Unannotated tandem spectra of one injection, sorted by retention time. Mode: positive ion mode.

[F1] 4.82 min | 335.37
188.14:511 203.98:696 207.09:999 208.15:461 223.15:501 261.10:490 262.08:805 263.21:482 275.16:531 276.17:633 277.07:796 278.24:444 316.12:490 317.09:973

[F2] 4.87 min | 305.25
186.14:355 192.07:999 193.14:414 207.15:299 212.26:430 214.16:395 227.20:722 230.08:292 232.14:267 245.91:828 247.22:556 286.17:864 287.12:563 288.04:339

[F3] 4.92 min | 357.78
185.99:582 192.02:305 194.03:370 202.06:907 208.09:470 210.06:999 223.03:435 226.10:754 246.03:615 279.28:470 299.15:352 311.22:316 339.32:501 340.07:448

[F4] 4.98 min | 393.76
201.95:388 207.08:201 244.06:141 245.96:999 247.04:201 248.09:246 262.03:317 281.09:239 321.18:164 333.20:153 335.22:205 349.26:160 375.32:220 376.16:134

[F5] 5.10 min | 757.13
551.47:43 571.66:36 572.50:112 573.46:202 574.45:74 696.29:668 697.37:999 698.46:294

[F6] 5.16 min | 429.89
223.14:431 242.03:439 246.00:958 267.30:321 298.21:510 317.11:452 355.05:490 369.23:487 370.14:933 371.19:999 383.24:331 411.24:565 412.16:629 414.12:467

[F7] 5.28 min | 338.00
167.02:372 191.18:437 202.03:296 206.05:199 209.06:210 226.10:273 261.33:185 263.06:227 265.17:186 277.17:365 279.16:448 280.18:226 319.16:999 320.07:341

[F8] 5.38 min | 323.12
176.09:254 191.21:249 192.07:407 201.98:209 210.12:316 232.04:306 245.10:452 249.16:243 251.20:200 264.14:285 265.16:232 293.25:165 303.94:360 305.11:999

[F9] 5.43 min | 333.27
170.15:66 186.02:999 201.97:592 206.09:64 207.07:56 218.13:66 240.39:65 244.09:52 255.25:51 274.05:73 275.08:160 287.20:140 288.16:69 315.04:57

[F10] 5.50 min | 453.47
305.25:404 321.05:439 322.04:528 326.91:714 337.11:445 377.18:394 378.13:375 378.99:530 393.11:999 394.21:732 395.17:367 408.51:599 434.34:526 435.29:690

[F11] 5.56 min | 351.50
204.09:719 220.12:172 223.12:415 226.10:290 232.07:255 273.18:212 277.16:248 291.09:214 292.24:167 293.21:215 305.09:188 332.18:178 333.14:999 334.15:346

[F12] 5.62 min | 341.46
186.02:527 192.21:372 194.16:499 210.04:290 229.91:366 263.24:196 280.33:192 281.33:310 282.22:698 283.20:492 292.39:265 322.31:999 323.29:298 324.33:372

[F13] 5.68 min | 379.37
207.09:169 223.15:235 230.03:246 232.04:598 233.00:228 246.00:523 248.06:267 301.21:999 319.14:266 320.15:317 321.18:374 335.14:186 360.01:180 361.17:202

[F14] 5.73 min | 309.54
166.20:999 192.19:157 221.25:190 235.11:241 236.16:124 237.10:247 249.27:187 250.17:191 251.21:442 252.14:233 263.16:185 277.16:120 291.10:417 292.22:242

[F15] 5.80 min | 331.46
185.46:301 186.17:999 192.10:197 202.14:237 204.04:261 206.18:331 218.12:192 220.15:248 240.30:346 253.13:600 272.17:254 273.19:290 274.20:205 287.13:269

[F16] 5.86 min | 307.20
164.13:220 175.05:754 176.08:320 192.07:219 194.14:369 215.97:382 233.12:228 235.13:283 247.08:290 248.10:445 249.20:407 263.26:224 288.12:424 289.12:999

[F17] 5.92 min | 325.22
176.24:442 192.13:561 194.02:685 210.09:493 236.11:619 237.08:759 247.13:516 251.24:449 265.15:734 266.13:999 267.14:800 279.29:446 306.12:940 307.13:929

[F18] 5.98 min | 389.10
170.11:365 201.99:999 204.07:542 225.12:390 226.11:324 230.10:333 242.01:950 258.08:394 260.06:306 262.15:449 276.08:365 331.23:663 343.90:481 345.08:425

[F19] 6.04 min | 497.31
349.04:352 349.98:336 364.98:515 370.05:347 384.04:999 406.91:544 421.98:699 423.08:522 437.21:616 451.26:468 453.12:324 460.52:380 478.20:535 479.21:727

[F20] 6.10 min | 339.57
186.14:275 192.06:999 207.10:270 208.12:881 223.09:203 224.17:456 237.22:216 251.21:341 261.16:343 265.09:435 281.14:333 320.53:302 321.35:328 322.18:354

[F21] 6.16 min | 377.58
207.11:268 230.03:999 232.05:300 246.07:830 265.12:167 299.18:163 317.20:222 318.16:321 319.15:843 320.19:220 331.30:339 333.22:165 358.23:211 359.20:301

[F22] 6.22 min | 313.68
186.12:177 188.11:139 202.01:999 216.19:143 224.08:244 235.13:186 238.04:144 253.09:121 254.16:120 255.16:157 267.27:122 271.20:152 295.14:123 296.18:153

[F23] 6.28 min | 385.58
202.07:283 222.06:999 223.04:848 254.26:159 255.15:169 273.02:220 287.16:349 307.28:369 325.16:161 326.23:213 327.14:225 366.06:370 367.02:279 368.00:392

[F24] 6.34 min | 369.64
202.03:139 207.06:707 222.04:999 223.01:491 242.09:145 291.08:623 295.18:139 296.15:268 309.15:276 310.23:310 311.22:241 350.31:267 351.13:294 352.09:209

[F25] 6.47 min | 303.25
176.15:554 191.16:712 212.33:393 225.13:359 231.07:858 243.28:702 244.20:999 245.14:614 246.17:811 256.22:385 259.23:559 284.21:719 285.24:579 286.23:355

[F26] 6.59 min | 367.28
202.09:181 204.18:200 223.29:147 239.13:260 242.06:182 251.13:131 289.23:152 292.25:143 307.20:189 309.24:173 321.22:131 347.96:177 349.14:999 350.14:316

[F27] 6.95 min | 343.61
116.19:235 180.08:257 196.07:344 197.04:396 202.05:999 228.23:469 265.17:489 283.11:331 284.28:541 285.22:344 296.40:206 297.23:562 324.26:724 325.14:421

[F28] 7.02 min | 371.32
116.22:123 186.15:129 201.95:999 207.06:656 208.04:261 209.11:123 223.02:363 223.99:412 293.15:109 296.17:269 311.37:150 313.16:182 353.23:100 353.98:210

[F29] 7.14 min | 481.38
296.13:909 349.12:675 352.93:497 353.97:561 365.08:501 368.15:999 392.34:408 393.25:492 406.05:506 420.14:425 421.10:860 422.12:815 423.26:473 463.44:483

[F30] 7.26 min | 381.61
235.12:214 262.06:247 266.08:209 290.95:374 293.21:208 303.22:252 307.16:274 321.18:230 323.10:306 324.25:306 345.13:283 362.15:263 363.17:999 364.27:254

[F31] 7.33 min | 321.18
178.15:473 192.24:398 202.10:505 208.08:495 230.02:622 243.19:394 246.00:999 261.16:389 262.08:516 263.10:523 276.16:363 302.17:342 303.17:606 304.02:448

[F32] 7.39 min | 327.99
116.24:361 180.04:262 185.30:201 186.12:444 196.05:251 202.04:999 208.10:333 212.17:613 249.22:551 250.19:433 269.11:286 270.21:215 282.92:213 309.14:198

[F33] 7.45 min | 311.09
180.06:247 185.34:223 186.12:999 192.15:480 223.15:389 232.05:230 237.13:237 251.10:247 252.18:295 253.17:453 265.13:301 275.02:296 292.14:335 293.24:238

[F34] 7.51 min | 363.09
186.04:632 207.06:336 216.05:368 229.99:396 231.18:299 275.11:431 291.19:313 304.16:457 305.14:586 317.13:302 318.26:215 319.18:999 344.06:278 345.17:323

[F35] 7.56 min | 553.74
390.08:108 405.06:89 406.14:71 407.98:75 411.18:111 421.28:89 463.00:150 495.23:379 496.16:182 506.39:85 507.34:119 508.43:98 509.19:999 510.19:280

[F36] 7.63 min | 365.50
201.94:999 207.16:141 223.10:162 246.04:348 253.08:191 275.01:491 293.19:117 304.05:155 305.14:149 306.15:138 307.17:219 329.04:99 347.15:275 348.20:111

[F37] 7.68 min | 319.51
192.11:342 207.01:567 208.12:406 230.01:250 241.04:804 245.96:350 259.05:153 260.17:249 261.10:313 262.04:206 275.15:999 276.18:165 301.16:167 302.14:142

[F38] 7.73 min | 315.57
169.24:244 170.17:800 176.21:300 197.03:225 203.36:329 204.09:831 237.26:999 242.15:316 255.16:561 256.22:216 257.18:249 258.09:237 297.26:266 298.17:277

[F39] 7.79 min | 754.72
549.47:33 571.40:301 572.47:74 695.30:999 696.37:195

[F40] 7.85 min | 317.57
170.11:999 186.02:851 192.18:162 201.99:269 239.22:401 242.13:107 256.19:105 258.41:160 259.14:340 260.12:209 273.09:112 274.18:194 299.19:155 300.32:103

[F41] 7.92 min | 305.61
186.15:392 193.16:404 194.15:594 216.16:519 222.20:269 227.27:257 229.94:229 231.99:359 246.06:393 247.13:999 248.07:596 261.23:303 287.17:699 288.20:606

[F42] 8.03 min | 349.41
179.99:107 186.08:128 201.95:999 207.20:78 222.12:126 230.05:156 234.15:121 258.93:348 288.30:73 289.18:75 290.12:110 291.10:121 303.16:88 331.24:126

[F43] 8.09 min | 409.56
202.02:747 223.20:319 246.02:999 261.97:676 297.07:286 321.17:273 335.09:430 336.14:212 347.98:237 349.09:486 350.09:313 351.03:415 364.25:207 391.17:787

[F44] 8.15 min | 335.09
186.00:191 188.02:285 201.95:999 204.08:216 207.05:439 222.12:169 223.07:245 261.19:236 262.05:215 276.08:327 277.09:346 288.10:158 316.13:215 317.19:252

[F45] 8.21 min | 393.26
202.09:317 207.08:184 223.03:208 245.96:999 250.16:138 262.03:138 280.12:478 281.07:232 321.22:128 333.12:224 334.17:157 335.15:136 374.15:126 375.28:140

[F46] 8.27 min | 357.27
186.18:854 201.99:895 208.06:455 210.14:945 223.11:504 226.02:556 246.09:785 250.05:999 252.08:464 278.36:430 279.22:481 298.05:411 299.19:411 339.08:590

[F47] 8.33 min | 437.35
223.14:643 261.98:343 290.16:348 293.18:554 305.09:527 310.92:490 363.11:599 364.08:458 377.16:999 378.19:815 379.26:539 391.11:572 393.15:370 419.23:465

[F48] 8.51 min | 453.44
321.14:608 321.93:802 323.89:482 327.03:613 333.02:548 337.16:540 365.15:961 376.29:506 377.04:827 378.96:807 393.14:922 394.28:637 395.23:505 435.20:999

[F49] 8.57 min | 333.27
170.18:75 186.09:999 192.19:69 201.98:912 203.99:73 207.16:64 220.15:105 240.28:115 243.03:84 274.15:119 275.11:207 287.16:331 288.11:91 289.20:69

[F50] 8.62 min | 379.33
192.16:188 207.06:251 208.18:212 223.13:211 226.04:189 230.03:297 231.93:468 235.16:189 301.14:999 305.26:228 319.12:302 320.11:273 321.14:343 361.12:308

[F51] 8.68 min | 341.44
186.09:338 192.17:999 194.12:773 202.06:635 207.10:626 253.11:334 263.12:828 281.23:491 282.22:699 283.24:656 292.34:291 322.26:977 323.18:662 324.26:415

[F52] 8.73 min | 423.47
202.03:322 276.03:249 292.07:261 333.00:278 335.12:248 348.32:306 349.03:999 363.23:899 364.15:557 364.93:856 377.14:317 379.15:394 393.19:577 405.23:300

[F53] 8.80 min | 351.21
170.06:216 180.09:236 202.00:585 204.06:641 207.13:260 223.00:376 276.00:196 277.10:275 291.14:238 292.13:240 293.14:238 321.24:194 332.21:254 333.14:999

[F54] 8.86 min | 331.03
151.15:248 196.01:226 201.96:999 204.04:175 219.13:189 240.25:206 252.16:185 253.12:334 259.13:199 272.06:160 273.14:271 274.08:146 287.08:177 312.18:161

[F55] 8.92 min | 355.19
186.08:390 192.10:205 201.96:519 207.05:999 208.06:497 222.98:789 224.10:186 226.12:179 242.12:306 250.07:899 277.19:172 280.07:278 296.12:489 338.02:341

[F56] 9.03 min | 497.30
349.00:662 351.02:307 364.39:463 365.03:867 383.98:999 385.05:346 406.97:509 422.00:596 422.99:401 436.28:317 437.52:630 452.20:289 478.19:484 479.20:499

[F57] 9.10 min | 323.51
180.13:198 192.17:297 196.06:154 206.96:175 245.10:268 249.14:282 251.21:274 264.13:256 265.08:199 266.07:274 279.21:203 293.30:197 305.03:999 306.24:267

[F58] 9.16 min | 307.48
175.17:771 176.20:262 180.13:304 192.13:202 196.10:320 235.09:202 247.13:258 248.07:375 249.11:548 250.15:564 263.11:204 288.37:356 289.14:999 290.15:261

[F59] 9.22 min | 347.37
206.16:262 207.08:473 216.13:232 220.25:229 235.01:305 259.15:230 275.10:999 276.22:252 287.14:245 288.12:340 289.13:560 290.22:287 303.10:696 329.17:333

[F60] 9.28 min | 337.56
167.06:912 191.06:729 202.02:392 210.15:365 226.18:452 234.15:364 259.16:328 262.07:344 263.16:340 278.27:387 279.16:435 280.19:525 318.27:316 319.17:999

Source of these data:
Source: Mus musculus
Mass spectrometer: LTQ FT
Preparation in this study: Tissue sections analysed by nanospray desorption electrospray ionization (nanoDESI) on LTQ FT with data-dependent acquisition; various spray solvents (methanol, acetonitrile, acetone, ethyl acetate) and m/z ranges.
Study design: Mouse embryo tissue sections at embryonic day 12.5 or 15.5 were analysed by nanoDESI mass spectrometry with data-dependent MS/MS. Different embryonic regions (spinal cord, motor pool, limb, abdomen, trunk) and solvents were sampled, covering phospholipids and small metabolites.
Time: embryonic day 12.5
Extract: acetone
Material: spinal cord tissue section
Dataset: mouse embryo tissue section nanoDESI data dependent collection
